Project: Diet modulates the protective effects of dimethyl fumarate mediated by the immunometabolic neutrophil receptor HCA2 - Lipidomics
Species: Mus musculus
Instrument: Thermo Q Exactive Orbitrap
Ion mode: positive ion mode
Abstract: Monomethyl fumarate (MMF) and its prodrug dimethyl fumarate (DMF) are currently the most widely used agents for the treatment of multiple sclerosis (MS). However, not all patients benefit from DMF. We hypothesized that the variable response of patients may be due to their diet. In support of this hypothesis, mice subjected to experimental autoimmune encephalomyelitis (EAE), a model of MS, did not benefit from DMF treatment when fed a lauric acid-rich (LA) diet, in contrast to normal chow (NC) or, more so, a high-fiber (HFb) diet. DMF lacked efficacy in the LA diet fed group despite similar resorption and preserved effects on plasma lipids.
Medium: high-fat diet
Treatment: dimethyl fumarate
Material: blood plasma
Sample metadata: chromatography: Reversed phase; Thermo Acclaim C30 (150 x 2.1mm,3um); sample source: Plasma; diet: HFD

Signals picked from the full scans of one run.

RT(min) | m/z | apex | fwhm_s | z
14.96 | 766.606 | 4.3e5 | 24 | -
15.00 | 1622.327 | 8.4e6 | 15 | 1
15.00 | 838.628 | 4.4e6 | 22 | 1
15.00 | 1625.290 | 2.3e6 | 19 | 1
15.00 | 880.601 | 2.1e6 | 19 | 1
15.00 | 994.724 | 1.5e6 | 12 | 1
15.00 | 1228.996 | 1.4e6 | 9 | 2
15.00 | 1603.304 | 1.0e6 | 16 | 1
15.00 | 1217.978 | 9.2e5 | 12 | -
15.00 | 906.616 | 7.1e5 | 22 | 1
15.00 | 1282.840 | 5.3e5 | 22 | -
15.00 | 780.553 | 5.0e5 | 44 | 1
15.00 | 629.549 | 3.4e5 | 19 | -
15.00 | 829.591 | 3.2e5 | 18 | -
15.05 | 1574.329 | 3.8e6 | 13 | 1
15.05 | 756.590 | 3.1e6 | 13 | 1
15.05 | 842.662 | 2.8e6 | 22 | 1
15.05 | 1599.284 | 2.3e6 | 12 | 1
15.05 | 1600.349 | 2.2e6 | 12 | 1
15.05 | 819.693 | 2.0e6 | 16 | 1
15.05 | 1578.293 | 1.4e6 | 9 | -
15.05 | 1215.990 | 1.3e6 | 9 | 2
15.05 | 643.527 | 1.3e6 | 16 | -
15.05 | 823.157 | 1.1e6 | 12 | -
15.05 | 1430.184 | 1.1e6 | 13 | -
15.05 | 1690.315 | 9.6e5 | 12 | 1
15.05 | 769.657 | 9.1e5 | 13 | -
15.05 | 1249.981 | 8.7e5 | 9 | 2
15.05 | 891.657 | 7.9e5 | 18 | -
15.05 | 1666.310 | 7.7e5 | 24 | -
15.05 | 809.729 | 6.1e5 | 13 | -
15.05 | 771.640 | 5.8e5 | 16 | -
15.05 | 1251.483 | 5.7e5 | 12 | 2
15.05 | 256.300 | 4.7e5 | 154 | -
15.05 | 1609.822 | 4.3e5 | 9 | 2
15.05 | 841.673 | 4.2e5 | 13 | -
15.05 | 1694.281 | 3.7e5 | 12 | -
15.05 | 962.614 | 3.5e5 | 25 | 1
15.05 | 833.585 | 3.2e5 | 31 | -
15.05 | 865.648 | 3.1e5 | 18 | -
15.05 | 1027.629 | 3.0e5 | 20 | 1
15.05 | 571.550 | 2.4e5 | 50 | -
15.11 | 1596.311 | 1.0e7 | 16 | 1
15.11 | 877.638 | 1.0e7 | 18 | 1
15.11 | 641.586 | 3.5e6 | 16 | 1
15.11 | 945.626 | 2.2e6 | 21 | 1
15.11 | 804.586 | 2.1e6 | 18 | 1
15.11 | 825.622 | 1.6e6 | 16 | 1
15.11 | 1202.981 | 1.6e6 | 13 | 2
15.11 | 1569.267 | 1.5e6 | 13 | 1
15.11 | 750.576 | 1.5e6 | 13 | 1
15.11 | 1237.476 | 1.5e6 | 13 | -
15.11 | 1591.247 | 1.2e6 | 10 | 1
15.11 | 826.568 | 1.1e6 | 12 | 1
15.11 | 1614.229 | 1.1e6 | 10 | -
15.11 | 810.153 | 1.1e6 | 13 | -
15.11 | 1609.300 | 8.9e5 | 28 | 1
15.11 | 894.628 | 8.0e5 | 25 | -
15.11 | 867.608 | 6.7e5 | 18 | 1
15.11 | 836.617 | 6.1e5 | 29 | -
15.11 | 870.635 | 5.3e5 | 16 | 1
15.11 | 1305.465 | 4.3e5 | 16 | -
15.11 | 935.593 | 3.9e5 | 17 | -
15.11 | 878.138 | 3.8e5 | 10 | -
15.11 | 1003.583 | 3.4e5 | 20 | -
15.11 | 778.574 | 3.0e5 | 16 | -
15.11 | 846.717 | 2.9e5 | 18 | -
15.11 | 948.588 | 2.7e5 | 15 | -
15.16 | 1619.327 | 6.5e6 | 9 | 1
15.16 | 822.632 | 4.3e6 | 18 | -
15.16 | 839.700 | 2.1e6 | 18 | 1
15.16 | 1645.342 | 1.6e6 | 12 | 1
15.16 | 1013.613 | 1.4e6 | 18 | 1
15.16 | 852.682 | 1.4e6 | 44 | 1
15.16 | 1012.736 | 9.9e5 | 12 | 1
15.16 | 1081.600 | 8.0e5 | 20 | 1
15.16 | 861.683 | 6.4e5 | 12 | -
15.16 | 894.558 | 4.6e5 | 15 | -
15.16 | 1149.591 | 3.7e5 | 19 | 1
15.16 | 1687.312 | 3.1e5 | 12 | -
15.22 | 630.618 | 6.0e6 | 12 | 1
15.22 | 811.686 | 4.7e6 | 9 | 1
15.22 | 892.680 | 3.3e6 | 14 | 1
15.22 | 668.595 | 2.8e6 | 12 | -
15.22 | 1642.339 | 1.4e6 | 9 | -
15.22 | 628.603 | 1.3e6 | 12 | 1
15.22 | 612.608 | 8.0e5 | 9 | 1
15.22 | 1644.348 | 7.8e5 | 9 | -
15.22 | 914.662 | 7.2e5 | 14 | 1
15.22 | 646.613 | 7.1e5 | 12 | -
15.22 | 900.649 | 6.8e5 | 11 | 1
15.22 | 890.622 | 4.4e5 | 14 | -
15.22 | 648.628 | 3.9e5 | 9 | -
15.22 | 862.671 | 3.2e5 | 19 | -
15.22 | 1217.578 | 2.7e5 | 11 | -
15.22 | 1095.619 | 2.6e5 | 17 | -
15.26 | 1195.841 | 3.9e5 | 10 | -
15.26 | 1218.827 | 3.5e5 | 10 | -
15.26 | 717.565 | 2.0e5 | 20 | -
15.26 | 1370.383 | 1.8e5 | 10 | -
15.31 | 1018.725 | 2.2e5 | 11 | 1
15.34 | 996.742 | 9.4e5 | 13 | 1
15.38 | 529.462 | 4.0e6 | 14 | 1
15.38 | 666.567 | 1.8e6 | 11 | 1
15.38 | 569.454 | 1.1e6 | 11 | 1
15.38 | 555.581 | 4.1e5 | 11 | 1
15.38 | 850.571 | 3.2e5 | 11 | 1
15.38 | 1499.942 | 2.5e5 | 14 | -
15.38 | 1617.330 | 2.3e5 | 8 | -
15.38 | 665.589 | 1.7e5 | 12 | -
15.42 | 784.667 | 1.0e7 | 12 | 1
15.42 | 604.603 | 5.7e6 | 12 | 1
15.42 | 758.607 | 5.6e6 | 14 | 1
15.42 | 671.523 | 2.7e6 | 11 | 1
15.42 | 1590.309 | 2.0e6 | 9 | 1
15.42 | 617.587 | 1.9e6 | 14 | 1
15.42 | 780.589 | 1.3e6 | 14 | 1
15.42 | 642.580 | 1.1e6 | 12 | 1
15.42 | 586.592 | 9.4e5 | 12 | 1
15.42 | 802.571 | 7.7e5 | 14 | 1
15.42 | 874.631 | 6.5e5 | 9 | 1
15.42 | 545.457 | 6.4e5 | 11 | -
15.42 | 473.399 | 5.2e5 | 11 | -
15.42 | 828.588 | 4.7e5 | 14 | -
15.42 | 1010.611 | 4.2e5 | 12 | 1
15.42 | 546.462 | 3.7e5 | 11 | 1
15.42 | 870.558 | 3.5e5 | 11 | 1
15.42 | 602.588 | 3.2e5 | 10 | -
15.42 | 622.613 | 2.6e5 | 12 | 1
15.42 | 938.545 | 2.2e5 | 14 | 1
15.42 | 1078.599 | 2.1e5 | 12 | -
15.42 | 1487.938 | 2.0e5 | 11 | 1
15.42 | 942.622 | 2.0e5 | 9 | -
15.42 | 864.607 | 1.9e5 | 9 | -
15.42 | 264.268 | 1.7e5 | 9 | -
15.44 | 866.663 | 5.6e6 | 16 | 1
15.44 | 970.727 | 2.8e6 | 12 | 1
15.44 | 1619.326 | 1.5e6 | 10 | 1
15.44 | 888.646 | 1.1e6 | 16 | 1
15.44 | 992.708 | 5.0e5 | 10 | 1
15.44 | 1014.691 | 2.3e5 | 12 | -
15.44 | 820.621 | 2.3e5 | 13 | 1
15.44 | 620.598 | 2.2e5 | 12 | -
15.44 | 918.696 | 2.0e5 | 20 | 1
15.44 | 891.623 | 1.9e5 | 19 | -
15.49 | 850.668 | 4.7e6 | 19 | 1
15.49 | 868.677 | 3.0e6 | 17 | 1
15.49 | 872.651 | 9.1e5 | 17 | 1
15.49 | 669.620 | 4.5e5 | 13 | 1
15.49 | 654.640 | 4.4e5 | 13 | 1
15.49 | 851.641 | 2.6e5 | 14 | -
15.49 | 956.634 | 2.5e5 | 18 | 1
15.49 | 1189.622 | 2.0e5 | 30 | -
15.49 | 1648.350 | 2.0e5 | 8 | -
15.49 | 762.638 | 1.9e5 | 19 | -
15.49 | 958.647 | 1.8e5 | 23 | -
15.49 | 690.507 | 1.7e5 | 41 | 1
15.49 | 776.592 | 1.7e5 | 12 | -
15.54 | 903.655 | 3.5e6 | 17 | 1
15.54 | 906.260 | 3.2e6 | 11 | 1
15.54 | 971.643 | 1.2e6 | 16 | 1
15.54 | 1039.630 | 9.1e5 | 17 | 1
15.54 | 864.685 | 7.2e5 | 19 | 1
15.54 | 1107.618 | 6.1e5 | 19 | 1
15.54 | 893.626 | 4.5e5 | 17 | -
15.54 | 813.765 | 4.3e5 | 21 | -
15.54 | 1175.606 | 3.6e5 | 16 | 1
15.54 | 920.645 | 3.4e5 | 19 | 1
15.54 | 985.659 | 2.6e5 | 32 | 1
15.54 | 1053.647 | 2.5e5 | 25 | 1
15.54 | 1163.753 | 2.1e5 | 15 | 1
15.54 | 1029.600 | 1.9e5 | 16 | -
15.54 | 562.520 | 1.9e5 | 10 | -
15.54 | 1243.592 | 1.8e5 | 21 | 1
15.54 | 836.168 | 1.8e5 | 12 | -
15.54 | 785.590 | 1.8e5 | 71 | -
15.54 | 988.630 | 1.7e5 | 15 | -
15.58 | 1121.635 | 2.1e5 | 28 | 1
15.60 | 900.685 | 3.9e5 | 18 | 1
15.60 | 1355.835 | 1.8e5 | 7 | 1
15.63 | 731.580 | 3.8e5 | 18 | -
15.63 | 1079.900 | 3.2e5 | 7 | 1
15.63 | 794.608 | 2.7e5 | 11 | 1
15.63 | 685.437 | 2.7e5 | 28 | 1
15.63 | 647.403 | 1.6e5 | 7 | -
15.63 | 551.444 | 1.6e5 | 7 | -
15.67 | 1498.938 | 6.9e5 | 11 | 1
15.67 | 1520.920 | 4.2e5 | 11 | 1
15.67 | 1515.966 | 3.0e5 | 11 | 1
15.67 | 750.409 | 2.9e5 | 13 | 1
15.73 | 808.624 | 1.9e6 | 16 | 1
15.73 | 593.600 | 9.2e5 | 10 | 1
15.73 | 688.623 | 8.5e5 | 18 | 1
15.73 | 666.641 | 5.5e5 | 20 | 1
15.73 | 615.581 | 5.0e5 | 10 | 1
15.73 | 946.729 | 4.9e5 | 10 | 1
15.73 | 830.605 | 4.1e5 | 16 | 1
15.73 | 917.672 | 3.8e5 | 31 | 1
15.73 | 667.605 | 3.1e5 | 12 | 1
15.73 | 852.588 | 3.1e5 | 18 | 1
